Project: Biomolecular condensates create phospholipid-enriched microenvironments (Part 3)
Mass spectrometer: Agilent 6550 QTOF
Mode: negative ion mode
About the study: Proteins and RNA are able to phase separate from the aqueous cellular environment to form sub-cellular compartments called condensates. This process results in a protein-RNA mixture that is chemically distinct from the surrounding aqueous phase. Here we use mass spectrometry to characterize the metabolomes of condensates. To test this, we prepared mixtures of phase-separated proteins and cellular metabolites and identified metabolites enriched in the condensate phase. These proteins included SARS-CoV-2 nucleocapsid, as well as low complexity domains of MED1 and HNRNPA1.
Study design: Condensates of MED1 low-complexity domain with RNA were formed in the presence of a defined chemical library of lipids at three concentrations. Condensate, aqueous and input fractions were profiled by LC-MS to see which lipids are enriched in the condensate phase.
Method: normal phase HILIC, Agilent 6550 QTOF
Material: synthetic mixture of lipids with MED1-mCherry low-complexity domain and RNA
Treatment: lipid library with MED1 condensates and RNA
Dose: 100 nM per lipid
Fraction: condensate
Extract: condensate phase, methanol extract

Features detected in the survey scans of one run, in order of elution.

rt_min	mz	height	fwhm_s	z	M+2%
18.79	247.170	1.2e4	36	-	-
18.79	231.175	1.1e4	32	-	-
18.79	257.139	1.1e4	48	-	-
18.79	271.940	8.2e3	20	-	-
18.79	170.990	7.7e3	21	-	-
18.79	374.894	6.5e3	34	-	-
18.81	453.998	2.9e4	46	1	-
18.81	201.990	1.2e4	89	-	-
18.81	328.084	9.8e3	86	-	-
18.81	306.962	9.0e3	81	-	-
18.83	325.169	1.7e4	34	-	-
18.83	170.083	1.6e4	22	-	-
18.83	272.088	1.2e4	18	-	-
18.83	279.196	1.1e4	89	-	-
18.84	294.179	3.5e4	72	-	-
18.84	314.068	3.5e4	149	-	-
18.84	980.016	1.2e4	89	-	-
18.86	307.191	2.7e4	134	-	-
18.86	156.029	1.5e4	65	-	-
18.88	340.000	3.4e4	46	-	-
18.88	324.189	1.6e4	52	-	-
18.88	304.115	1.4e4	17	-	-
18.93	345.999	2.0e4	21	-	-
18.93	419.174	1.7e4	31	-	-
18.93	311.176	1.6e4	31	-	-
18.93	121.031	1.6e4	97	-	-
18.94	320.118	3.1e4	47	-	-
19.01	136.992	1.8e4	106	-	-
19.12	261.073	2.5e4	35	-	-
19.16	215.067	2.1e4	31	-	-
19.29	145.540	3.8e4	128	-	-
19.60	288.950	2.8e4	123	-	-
19.75	289.423	2.5e4	8	-	-
19.75	234.158	2.3e4	9	-	-
19.87	251.129	2.4e4	12	-	-
19.89	289.280	4.1e4	10	-	-
20.10	232.979	2.2e4	7	-	-
20.22	174.956	2.3e4	9	-	-
20.27	342.000	2.6e4	13	-	-
20.30	239.129	2.4e4	20	-	-
